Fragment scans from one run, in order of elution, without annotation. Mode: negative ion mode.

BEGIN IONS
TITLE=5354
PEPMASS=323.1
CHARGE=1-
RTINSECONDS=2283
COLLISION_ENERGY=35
100.9 20
113.0 26
143.0 27
160.9 100
179.0 17
202.9 12
221.0 14
233.0 91
277.2 19
305.2 33
END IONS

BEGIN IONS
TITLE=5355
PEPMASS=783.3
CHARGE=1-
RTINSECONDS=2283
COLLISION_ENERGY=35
259.1 100
361.3 19
620.5 10
621.4 12
692.3 14
693.3 18
721.2 14
738.4 18
749.4 12
760.9 21
END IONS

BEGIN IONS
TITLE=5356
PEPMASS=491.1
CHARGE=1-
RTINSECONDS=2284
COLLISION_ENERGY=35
293.1 3
328.2 2
329.2 5
395.1 3
400.3 3
401.2 4
445.2 100
447.0 5
472.2 3
473.2 6
END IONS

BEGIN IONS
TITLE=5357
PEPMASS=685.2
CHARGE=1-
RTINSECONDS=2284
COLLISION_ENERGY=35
201.1 10
363.1 46
405.1 6
507.1 13
524.4 27
525.3 100
597.2 38
627.2 31
643.3 10
669.3 16
END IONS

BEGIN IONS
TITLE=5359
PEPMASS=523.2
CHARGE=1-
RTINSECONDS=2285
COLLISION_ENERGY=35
155.0 2
199.2 13
301.1 3
325.1 2
343.2 11
361.3 100
433.3 13
435.4 2
463.2 9
505.4 22
END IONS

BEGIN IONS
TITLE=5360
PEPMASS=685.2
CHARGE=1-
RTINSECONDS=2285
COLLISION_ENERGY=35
361.2 20
503.4 3
505.1 8
523.3 100
524.3 2
565.2 7
595.2 7
625.1 7
666.6 5
667.3 10
END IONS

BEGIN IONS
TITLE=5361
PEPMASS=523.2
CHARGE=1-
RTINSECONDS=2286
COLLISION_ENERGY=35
199.3 13
200.0 10
344.2 12
361.3 55
362.3 100
403.3 8
426.3 20
434.3 12
464.2 9
506.3 19
END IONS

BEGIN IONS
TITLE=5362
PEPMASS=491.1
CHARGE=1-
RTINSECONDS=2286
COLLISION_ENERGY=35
167.0 2
293.4 2
329.4 5
400.3 3
401.2 2
445.1 100
447.2 4
455.2 3
472.1 3
473.3 6
END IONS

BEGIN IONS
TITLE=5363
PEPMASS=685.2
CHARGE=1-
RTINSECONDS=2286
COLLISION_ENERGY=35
362.6 15
363.4 31
465.1 16
523.5 13
524.3 20
525.4 100
597.3 37
627.2 27
643.5 14
669.4 16
END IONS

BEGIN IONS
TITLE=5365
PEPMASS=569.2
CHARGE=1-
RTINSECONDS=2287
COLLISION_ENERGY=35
389.1 45
407.3 70
419.3 36
443.9 34
463.3 36
479.3 62
509.2 81
525.2 100
549.4 33
551.2 62
END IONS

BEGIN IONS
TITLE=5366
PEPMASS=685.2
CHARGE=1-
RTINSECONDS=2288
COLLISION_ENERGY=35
343.2 4
361.2 19
433.1 5
505.2 8
523.2 100
558.9 4
565.5 4
595.3 13
625.2 8
667.3 15
END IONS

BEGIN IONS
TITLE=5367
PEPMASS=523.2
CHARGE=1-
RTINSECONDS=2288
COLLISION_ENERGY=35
199.0 11
200.2 13
326.5 12
361.1 44
362.3 100
381.3 11
434.3 28
464.0 22
480.2 11
506.3 24
END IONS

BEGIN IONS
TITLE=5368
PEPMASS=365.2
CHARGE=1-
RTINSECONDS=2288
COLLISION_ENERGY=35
161.0 3
203.2 1
303.3 2
305.2 48
321.3 2
323.2 1
329.3 1
347.2 100
END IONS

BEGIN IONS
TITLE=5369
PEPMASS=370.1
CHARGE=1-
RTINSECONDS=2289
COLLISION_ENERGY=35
223.1 1
224.0 1
323.2 17
324.1 100
326.1 1
END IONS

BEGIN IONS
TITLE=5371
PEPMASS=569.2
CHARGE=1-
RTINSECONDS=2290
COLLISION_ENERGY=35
245.2 42
348.1 45
389.2 57
397.2 40
407.3 100
413.1 37
479.2 91
509.3 64
539.3 39
549.2 94
END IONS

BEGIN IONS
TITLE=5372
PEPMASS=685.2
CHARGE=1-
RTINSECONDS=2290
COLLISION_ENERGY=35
343.1 10
361.2 9
505.2 6
523.3 100
565.4 4
594.7 5
595.4 8
625.3 9
639.0 3
667.3 13
END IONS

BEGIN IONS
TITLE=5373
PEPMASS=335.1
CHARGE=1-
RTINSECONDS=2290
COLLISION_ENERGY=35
101.0 3
129.0 3
161.0 3
173.0 100
197.1 2
215.2 6
245.0 25
275.1 50
291.2 2
317.3 6
END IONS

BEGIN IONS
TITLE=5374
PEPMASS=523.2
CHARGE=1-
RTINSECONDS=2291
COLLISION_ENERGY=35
179.0 23
201.1 19
345.2 26
362.6 19
363.2 40
375.2 9
405.3 32
435.2 100
465.3 81
507.3 24
END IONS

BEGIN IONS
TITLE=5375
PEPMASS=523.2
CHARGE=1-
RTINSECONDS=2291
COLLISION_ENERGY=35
200.2 11
361.2 43
362.3 100
373.4 10
404.1 18
434.1 16
464.2 12
487.8 11
506.1 21
507.4 13
END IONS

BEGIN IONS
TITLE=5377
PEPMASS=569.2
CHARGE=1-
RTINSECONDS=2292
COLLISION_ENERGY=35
185.1 24
389.2 100
406.7 38
407.5 94
467.4 21
479.3 34
509.1 24
525.3 21
549.5 25
551.3 48
END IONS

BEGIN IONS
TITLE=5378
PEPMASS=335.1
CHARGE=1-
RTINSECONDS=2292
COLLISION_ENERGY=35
101.0 3
129.0 3
157.2 2
161.0 3
173.0 100
215.1 5
245.0 27
275.0 51
305.2 2
317.1 7
END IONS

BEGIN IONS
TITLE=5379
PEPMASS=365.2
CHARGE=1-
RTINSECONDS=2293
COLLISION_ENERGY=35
160.9 1
303.3 3
305.3 43
320.2 2
347.3 100
END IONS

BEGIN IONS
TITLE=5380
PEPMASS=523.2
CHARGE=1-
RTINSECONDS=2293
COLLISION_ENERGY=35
179.0 29
201.1 25
303.1 13
345.3 16
363.0 64
375.3 7
405.2 29
435.2 97
465.2 100
507.2 27
END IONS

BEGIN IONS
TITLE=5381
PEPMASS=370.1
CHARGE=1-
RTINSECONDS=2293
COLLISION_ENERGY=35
323.2 36
324.1 100
326.1 1
END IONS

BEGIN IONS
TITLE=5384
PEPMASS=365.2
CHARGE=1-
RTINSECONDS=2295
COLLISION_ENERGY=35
161.0 1
303.3 3
305.2 49
347.2 100
END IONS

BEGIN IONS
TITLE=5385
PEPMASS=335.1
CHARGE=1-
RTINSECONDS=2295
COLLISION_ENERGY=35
101.0 4
143.0 1
161.0 3
173.0 100
197.1 2
215.0 5
244.9 27
275.1 56
305.1 2
317.1 6
END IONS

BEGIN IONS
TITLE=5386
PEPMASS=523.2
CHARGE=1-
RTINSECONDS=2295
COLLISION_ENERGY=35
179.0 21
201.2 29
303.3 13
345.2 33
362.3 14
363.2 44
405.2 13
435.2 89
465.2 100
507.2 31
END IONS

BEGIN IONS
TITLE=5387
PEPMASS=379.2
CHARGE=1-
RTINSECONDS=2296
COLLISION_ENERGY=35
157.1 5
199.1 7
201.2 6
217.1 100
259.1 4
289.1 15
317.3 4
319.2 32
359.3 5
361.2 18
END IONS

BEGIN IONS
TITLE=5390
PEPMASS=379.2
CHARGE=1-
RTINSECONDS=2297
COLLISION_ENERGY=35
199.1 13
201.2 4
217.1 100
259.1 5
289.1 24
317.2 5
319.2 37
335.1 4
359.2 8
361.3 22
END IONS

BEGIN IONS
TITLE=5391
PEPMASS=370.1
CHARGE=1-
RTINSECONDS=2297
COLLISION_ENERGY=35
323.1 18
324.1 100
END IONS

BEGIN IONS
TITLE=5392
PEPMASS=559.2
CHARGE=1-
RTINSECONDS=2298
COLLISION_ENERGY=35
199.1 14
271.1 3
301.2 4
343.2 4
361.2 100
433.1 6
463.1 9
469.4 3
505.0 2
523.0 25
END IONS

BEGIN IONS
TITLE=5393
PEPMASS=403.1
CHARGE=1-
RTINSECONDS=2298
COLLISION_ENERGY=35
179.0 37
203.2 25
223.1 100
225.2 24
241.2 19
313.1 14
333.1 26
359.2 29
371.2 47
385.1 24
END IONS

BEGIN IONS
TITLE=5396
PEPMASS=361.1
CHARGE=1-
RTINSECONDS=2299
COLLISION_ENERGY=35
155.1 4
161.1 4
199.1 100
223.1 3
241.1 3
271.0 24
301.2 33
317.2 2
331.2 2
343.1 5
END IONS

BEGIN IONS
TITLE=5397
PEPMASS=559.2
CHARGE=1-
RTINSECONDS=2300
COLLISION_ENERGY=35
199.1 9
301.2 4
343.1 4
361.2 100
432.9 10
463.0 6
505.0 4
515.1 4
523.1 20
541.2 3
END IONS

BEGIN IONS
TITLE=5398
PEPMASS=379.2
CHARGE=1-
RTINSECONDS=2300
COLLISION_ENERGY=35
177.1 6
199.1 9
201.1 9
217.1 100
259.1 5
289.2 14
317.1 6
319.2 28
359.2 17
361.2 40
END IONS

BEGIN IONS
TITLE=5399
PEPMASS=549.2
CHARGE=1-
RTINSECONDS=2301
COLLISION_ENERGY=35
386.7 64
387.4 74
429.3 41
436.7 38
459.3 97
487.3 25
489.3 88
503.3 100
505.3 23
531.3 26
END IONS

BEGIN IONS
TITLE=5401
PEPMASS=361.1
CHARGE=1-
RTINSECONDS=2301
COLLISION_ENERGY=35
155.1 6
161.0 4
199.0 100
223.1 4
241.1 3
271.0 26
300.6 2
301.2 28
331.1 2
343.1 6
END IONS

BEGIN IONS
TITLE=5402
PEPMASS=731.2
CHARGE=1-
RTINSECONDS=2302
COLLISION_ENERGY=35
389.1 44
551.3 27
569.5 47
619.2 44
622.9 30
640.9 44
687.2 29
709.2 56
711.3 100
713.3 42
END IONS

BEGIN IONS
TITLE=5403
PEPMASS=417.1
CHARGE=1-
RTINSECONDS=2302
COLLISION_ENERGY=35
179.0 47
255.1 23
327.3 21
357.2 100
371.2 23
372.3 17
373.4 28
387.1 12
398.2 14
399.3 22
END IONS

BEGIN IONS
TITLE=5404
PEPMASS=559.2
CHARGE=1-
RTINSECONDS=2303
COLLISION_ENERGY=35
199.1 7
301.1 3
343.1 4
361.1 100
433.0 6
439.2 2
462.8 6
469.2 2
505.1 4
523.0 22
END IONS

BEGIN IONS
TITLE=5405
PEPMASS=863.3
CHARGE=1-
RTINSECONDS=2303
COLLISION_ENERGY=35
521.5 22
563.1 24
623.4 40
673.3 27
701.3 100
773.9 51
819.3 31
827.3 29
832.4 25
844.7 27
END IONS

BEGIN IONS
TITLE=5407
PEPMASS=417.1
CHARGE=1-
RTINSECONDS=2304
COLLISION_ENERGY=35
179.0 21
255.3 31
326.9 35
335.8 20
357.3 100
371.5 30
372.7 21
373.3 27
397.2 16
399.2 46
END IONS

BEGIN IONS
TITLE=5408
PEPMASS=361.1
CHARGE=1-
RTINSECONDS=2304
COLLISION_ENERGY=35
155.1 6
161.0 3
199.1 100
223.2 6
241.1 4
270.9 23
301.1 30
315.1 2
325.2 1
343.1 5
END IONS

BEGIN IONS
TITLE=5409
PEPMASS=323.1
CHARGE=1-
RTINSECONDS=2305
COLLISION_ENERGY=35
100.9 23
113.0 31
143.1 25
161.0 100
179.1 14
203.0 13
221.0 15
233.1 92
277.1 19
305.2 39
END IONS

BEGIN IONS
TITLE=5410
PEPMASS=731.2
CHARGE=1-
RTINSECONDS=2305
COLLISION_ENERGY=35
389.2 48
418.4 33
505.3 37
569.1 96
640.4 39
641.4 61
686.3 100
711.2 37
712.5 35
713.5 44
END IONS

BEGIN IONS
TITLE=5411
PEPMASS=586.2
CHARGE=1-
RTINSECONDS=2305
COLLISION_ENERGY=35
199.0 23
271.1 3
343.1 4
361.1 100
423.3 5
433.1 7
463.1 6
496.1 4
523.0 8
568.3 4
END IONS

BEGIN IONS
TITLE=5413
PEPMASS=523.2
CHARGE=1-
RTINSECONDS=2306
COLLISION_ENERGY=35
199.1 8
271.0 2
301.3 4
343.3 5
359.3 3
361.3 100
403.3 7
433.2 11
463.2 7
505.3 5
END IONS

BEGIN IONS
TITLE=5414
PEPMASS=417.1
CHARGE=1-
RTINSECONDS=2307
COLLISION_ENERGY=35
179.0 29
255.2 11
327.2 25
357.1 100
369.5 11
371.2 34
372.3 37
373.3 15
398.4 11
399.1 17
END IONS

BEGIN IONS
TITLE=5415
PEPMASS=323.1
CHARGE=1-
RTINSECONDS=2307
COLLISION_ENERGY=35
100.9 24
112.9 30
142.9 26
160.9 100
179.0 15
203.1 13
221.0 14
233.0 98
277.1 20
305.2 36
END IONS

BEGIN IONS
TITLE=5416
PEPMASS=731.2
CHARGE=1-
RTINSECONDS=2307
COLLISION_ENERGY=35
365.2 26
389.1 36
503.3 35
568.5 50
569.3 100
641.4 57
650.5 89
709.8 29
711.8 36
713.4 39
END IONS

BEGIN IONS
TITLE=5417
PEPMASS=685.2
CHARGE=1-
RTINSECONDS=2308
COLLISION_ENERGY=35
303.1 9
363.2 23
506.5 12
507.2 25
524.4 20
525.2 100
566.5 10
597.1 32
627.4 10
669.1 20
END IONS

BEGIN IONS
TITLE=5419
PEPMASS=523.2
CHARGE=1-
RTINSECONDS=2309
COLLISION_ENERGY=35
199.2 5
301.2 3
343.2 8
361.2 100
403.3 6
433.3 21
443.4 4
463.3 15
477.3 3
505.2 5
END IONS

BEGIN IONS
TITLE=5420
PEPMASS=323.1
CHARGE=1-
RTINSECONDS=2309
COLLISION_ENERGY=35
100.9 21
112.9 32
143.0 20
161.0 100
179.0 19
203.1 11
221.0 15
233.0 73
277.1 23
305.1 46
END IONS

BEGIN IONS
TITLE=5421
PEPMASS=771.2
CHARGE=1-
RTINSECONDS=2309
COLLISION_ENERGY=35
301.1 2
463.2 4
609.2 100
END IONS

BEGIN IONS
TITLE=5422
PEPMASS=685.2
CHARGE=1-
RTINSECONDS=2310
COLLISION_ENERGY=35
362.2 18
363.2 38
465.2 14
507.4 18
524.7 45
525.4 100
537.6 12
567.3 14
627.4 20
669.2 22
END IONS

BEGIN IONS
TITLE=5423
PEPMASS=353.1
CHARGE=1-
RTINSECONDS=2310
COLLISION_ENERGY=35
179.1 5
191.0 100
307.1 2
END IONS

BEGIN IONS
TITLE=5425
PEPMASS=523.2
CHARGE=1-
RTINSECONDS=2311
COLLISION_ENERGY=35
199.1 9
271.1 4
301.2 4
342.8 6
343.4 4
361.2 100
403.3 5
433.2 13
463.1 10
505.4 7
END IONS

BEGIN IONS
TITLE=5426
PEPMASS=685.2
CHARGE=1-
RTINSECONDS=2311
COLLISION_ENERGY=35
343.2 10
361.2 30
505.3 14
523.3 100
565.4 4
595.2 7
625.2 20
640.6 4
662.5 4
667.2 13
END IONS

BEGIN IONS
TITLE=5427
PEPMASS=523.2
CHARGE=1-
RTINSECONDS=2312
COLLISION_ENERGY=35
200.2 8
341.2 6
344.1 14
361.2 39
362.1 100
404.3 13
416.3 9
434.0 29
464.3 35
505.9 12
END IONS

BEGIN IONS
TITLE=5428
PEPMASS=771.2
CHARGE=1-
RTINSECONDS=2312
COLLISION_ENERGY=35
301.2 3
463.2 4
609.2 100
END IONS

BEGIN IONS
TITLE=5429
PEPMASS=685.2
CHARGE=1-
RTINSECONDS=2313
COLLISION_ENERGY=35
363.1 27
507.3 11
524.1 38
525.2 100
567.1 9
596.4 7
597.3 12
627.1 26
668.4 11
669.4 22
END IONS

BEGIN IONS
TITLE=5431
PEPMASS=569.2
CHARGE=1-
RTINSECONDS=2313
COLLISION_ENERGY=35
377.1 24
389.3 43
407.1 31
449.2 52
479.4 83
505.4 24
509.2 32
525.0 100
549.4 34
551.2 58
END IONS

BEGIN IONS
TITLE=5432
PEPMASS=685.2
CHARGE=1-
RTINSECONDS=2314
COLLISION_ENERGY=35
199.2 4
343.2 8
361.3 22
463.2 5
505.2 22
523.2 100
565.2 9
595.0 7
625.4 22
667.5 9
END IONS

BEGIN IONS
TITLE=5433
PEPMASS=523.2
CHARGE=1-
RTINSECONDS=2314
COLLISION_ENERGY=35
343.2 8
361.3 56
362.3 100
434.3 28
463.9 11
464.7 10
494.4 9
506.2 16
507.4 8
515.5 11
END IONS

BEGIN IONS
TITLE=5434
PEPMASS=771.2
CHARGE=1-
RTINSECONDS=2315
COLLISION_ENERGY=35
301.1 2
463.2 4
609.2 100
651.3 1
END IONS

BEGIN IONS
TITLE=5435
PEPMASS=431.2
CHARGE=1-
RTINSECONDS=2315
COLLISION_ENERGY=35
152.9 2
161.0 4
178.9 12
205.1 3
223.0 8
225.0 4
241.0 5
341.1 3
385.1 100
387.2 2
END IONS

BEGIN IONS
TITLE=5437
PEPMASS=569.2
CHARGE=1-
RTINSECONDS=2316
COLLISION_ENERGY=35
202.9 15
389.2 27
407.2 21
449.4 32
479.1 100
482.9 29
509.5 20
525.2 30
549.3 43
551.2 32
END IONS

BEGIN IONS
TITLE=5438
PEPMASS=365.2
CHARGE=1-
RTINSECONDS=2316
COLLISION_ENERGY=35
113.0 7
118.9 12
130.9 8
143.0 18
161.0 11
179.0 82
185.0 100
305.2 17
321.1 20
347.2 45
END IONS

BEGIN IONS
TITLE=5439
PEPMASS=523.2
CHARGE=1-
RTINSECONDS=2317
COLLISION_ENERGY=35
200.1 8
343.7 10
344.3 8
361.2 69
362.3 100
404.2 8
434.3 23
463.7 11
464.4 7
477.9 8
END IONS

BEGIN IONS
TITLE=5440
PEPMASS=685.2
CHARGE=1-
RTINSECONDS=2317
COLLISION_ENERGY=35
343.2 10
361.3 16
487.2 4
505.3 11
523.3 100
547.2 5
565.4 4
595.1 13
625.1 12
667.2 7
END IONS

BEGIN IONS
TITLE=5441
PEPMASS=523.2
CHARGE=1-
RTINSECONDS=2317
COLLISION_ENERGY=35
179.0 22
201.1 14
303.2 18
345.2 23
362.2 12
363.3 58
405.2 30
435.2 100
465.2 59
507.3 28
END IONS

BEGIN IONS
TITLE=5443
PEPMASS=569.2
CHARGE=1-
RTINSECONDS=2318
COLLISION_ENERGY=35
383.2 16
389.0 69
397.3 15
407.4 29
449.5 21
479.3 100
509.2 23
525.3 20
549.2 24
551.5 20
END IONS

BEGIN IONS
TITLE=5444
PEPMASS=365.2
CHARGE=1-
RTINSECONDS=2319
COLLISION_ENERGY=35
112.9 9
118.9 15
143.0 9
161.0 15
179.0 69
185.1 100
305.2 13
321.1 29
329.2 9
347.3 48
END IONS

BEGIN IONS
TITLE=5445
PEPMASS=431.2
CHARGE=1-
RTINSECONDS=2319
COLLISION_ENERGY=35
153.0 2
161.0 3
178.9 5
205.3 3
223.1 7
225.1 2
241.0 3
341.3 1
385.2 100
413.3 1
END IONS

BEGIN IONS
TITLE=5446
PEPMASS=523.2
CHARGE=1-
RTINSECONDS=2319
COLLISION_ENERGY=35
179.0 21
201.1 19
303.2 12
345.3 14
362.5 14
363.3 65
405.2 35
435.2 100
465.3 86
507.1 30
END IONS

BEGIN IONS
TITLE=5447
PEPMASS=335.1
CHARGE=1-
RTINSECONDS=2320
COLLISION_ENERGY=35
101.0 3
161.0 4
173.0 100
197.1 3
215.1 5
244.9 30
275.1 13
289.2 2
305.2 4
317.1 6
END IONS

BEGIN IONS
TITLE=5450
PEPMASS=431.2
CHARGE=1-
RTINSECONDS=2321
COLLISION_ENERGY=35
153.1 3
160.9 2
179.0 4
205.2 3
223.1 5
241.1 3
341.1 2
385.2 100
387.2 1
413.2 2
END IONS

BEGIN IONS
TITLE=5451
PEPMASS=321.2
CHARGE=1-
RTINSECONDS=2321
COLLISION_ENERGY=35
101.0 3
112.9 3
119.0 1
141.1 2
143.0 1
159.1 59
173.0 2
275.1 2
277.1 1
303.2 100
END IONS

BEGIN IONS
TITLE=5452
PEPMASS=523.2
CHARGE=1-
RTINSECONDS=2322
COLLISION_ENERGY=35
179.0 13
201.2 9
303.2 9
345.3 7
362.3 9
363.3 52
405.3 31
435.1 100
465.1 64
507.3 21
END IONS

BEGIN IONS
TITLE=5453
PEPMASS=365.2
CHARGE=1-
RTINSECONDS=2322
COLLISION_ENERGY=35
113.0 13
143.0 18
161.0 14
179.0 64
185.1 100
203.1 12
305.2 26
321.1 50
329.0 11
347.1 81
END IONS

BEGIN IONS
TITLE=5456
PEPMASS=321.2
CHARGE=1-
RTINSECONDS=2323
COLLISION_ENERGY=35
101.0 2
113.1 3
124.5 1
159.1 56
173.1 1
285.2 2
303.2 100
END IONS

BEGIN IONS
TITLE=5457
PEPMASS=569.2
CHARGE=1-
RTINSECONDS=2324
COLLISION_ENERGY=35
254.1 27
398.5 22
407.1 22
408.3 33
451.3 25
464.1 28
480.2 47
504.6 26
526.2 88
551.9 100
END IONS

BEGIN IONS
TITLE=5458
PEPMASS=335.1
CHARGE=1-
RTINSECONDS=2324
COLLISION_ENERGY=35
100.9 3
143.0 3
161.0 5
173.1 100
197.1 3
215.1 5
244.9 29
275.1 12
305.2 3
317.2 8
END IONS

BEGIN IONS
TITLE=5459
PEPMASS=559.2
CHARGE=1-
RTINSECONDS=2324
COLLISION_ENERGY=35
199.2 7
301.0 3
361.2 100
403.1 3
433.4 4
462.9 6
505.2 4
522.5 3
523.2 20
541.7 2
END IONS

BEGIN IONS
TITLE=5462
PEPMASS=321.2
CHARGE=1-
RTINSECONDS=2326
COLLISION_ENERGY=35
100.9 2
113.0 2
118.8 2
141.1 1
159.0 64
173.2 2
201.0 2
213.1 1
285.1 2
303.2 100
END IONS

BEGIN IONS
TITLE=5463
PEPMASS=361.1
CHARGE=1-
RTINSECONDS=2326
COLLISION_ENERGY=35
155.1 4
160.9 3
199.1 100
223.1 5
241.1 6
271.1 33
301.2 35
325.3 2
331.2 4
343.2 6
END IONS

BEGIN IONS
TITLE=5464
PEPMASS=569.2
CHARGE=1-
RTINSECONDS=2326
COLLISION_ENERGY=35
407.7 23
447.2 24
479.9 54
482.4 25
509.5 24
525.5 20
526.2 30
550.3 41
551.2 19
552.4 100
END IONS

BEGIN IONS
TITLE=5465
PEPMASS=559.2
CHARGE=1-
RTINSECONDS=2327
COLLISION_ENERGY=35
199.0 8
271.1 3
301.1 2
361.2 100
433.2 6
441.2 3
463.0 7
513.3 3
523.2 36
541.5 3
END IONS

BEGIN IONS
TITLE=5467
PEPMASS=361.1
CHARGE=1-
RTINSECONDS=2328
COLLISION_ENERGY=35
155.1 4
161.1 3
199.1 100
223.1 4
241.1 5
271.0 32
301.1 38
325.3 1
331.2 3
343.1 7
END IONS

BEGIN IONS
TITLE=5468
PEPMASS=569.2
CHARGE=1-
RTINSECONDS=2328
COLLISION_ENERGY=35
345.3 78
390.3 55
399.5 53
414.4 77
457.5 99
480.3 53
494.1 54
504.6 54
552.4 69
561.5 100
END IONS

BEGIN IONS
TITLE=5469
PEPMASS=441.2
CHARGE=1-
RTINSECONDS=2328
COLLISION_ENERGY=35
177.0 20
221.2 47
277.2 100
321.1 34
351.2 22
361.2 22
381.3 41
395.2 25
411.2 80
423.2 93
END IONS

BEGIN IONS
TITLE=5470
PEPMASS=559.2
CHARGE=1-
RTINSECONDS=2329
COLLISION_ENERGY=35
199.1 6
301.1 4
343.3 4
361.2 100
403.1 4
433.1 8
463.1 6
505.1 3
523.0 35
541.1 3
END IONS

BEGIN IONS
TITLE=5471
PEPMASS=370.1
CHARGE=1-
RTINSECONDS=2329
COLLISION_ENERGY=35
231.2 2
323.3 21
324.1 100
END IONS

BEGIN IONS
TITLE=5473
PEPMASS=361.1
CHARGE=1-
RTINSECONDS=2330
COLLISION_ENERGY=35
155.1 6
161.0 3
199.1 100
223.2 3
241.1 5
271.1 37
301.1 35
325.2 2
331.1 3
343.3 8
END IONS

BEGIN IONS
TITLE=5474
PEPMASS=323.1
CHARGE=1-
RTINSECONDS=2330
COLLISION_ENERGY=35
100.9 30
113.0 39
143.0 36
160.5 58
161.1 93
203.1 27
233.0 100
277.2 24
304.2 40
305.1 70
END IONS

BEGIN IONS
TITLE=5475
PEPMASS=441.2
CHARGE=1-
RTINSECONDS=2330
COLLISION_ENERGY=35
153.0 19
177.1 18
221.1 52
277.2 100
321.2 20
351.2 19
361.3 30
381.3 29
411.2 80
423.2 73
END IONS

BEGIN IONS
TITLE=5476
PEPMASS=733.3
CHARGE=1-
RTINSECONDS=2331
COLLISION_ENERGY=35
503.2 15
552.3 14
553.3 53
571.2 100
642.8 26
684.6 16
686.9 27
689.3 17
690.0 22
714.8 36
END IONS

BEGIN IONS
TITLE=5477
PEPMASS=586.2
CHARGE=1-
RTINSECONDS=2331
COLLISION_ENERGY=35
199.0 16
270.9 3
301.1 9
361.1 100
424.3 5
433.2 4
463.0 6
523.1 16
542.3 10
568.3 3
END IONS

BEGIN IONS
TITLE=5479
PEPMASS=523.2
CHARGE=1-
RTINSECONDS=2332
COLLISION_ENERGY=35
198.8 3
326.3 2
343.2 11
345.0 2
361.3 100
403.5 3
433.4 11
442.7 2
463.3 18
505.3 4
END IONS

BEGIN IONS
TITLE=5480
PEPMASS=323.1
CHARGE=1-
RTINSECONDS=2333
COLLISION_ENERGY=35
100.9 20
113.0 28
143.0 19
160.9 100
178.9 15
220.9 16
233.1 69
277.1 22
304.2 27
305.1 34
END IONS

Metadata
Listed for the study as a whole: food metagenome, blank sample
Mass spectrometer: LTQ-FT (Thermo Fisher Scientific)
This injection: food: Honey; organism: food metagenome
Dataset: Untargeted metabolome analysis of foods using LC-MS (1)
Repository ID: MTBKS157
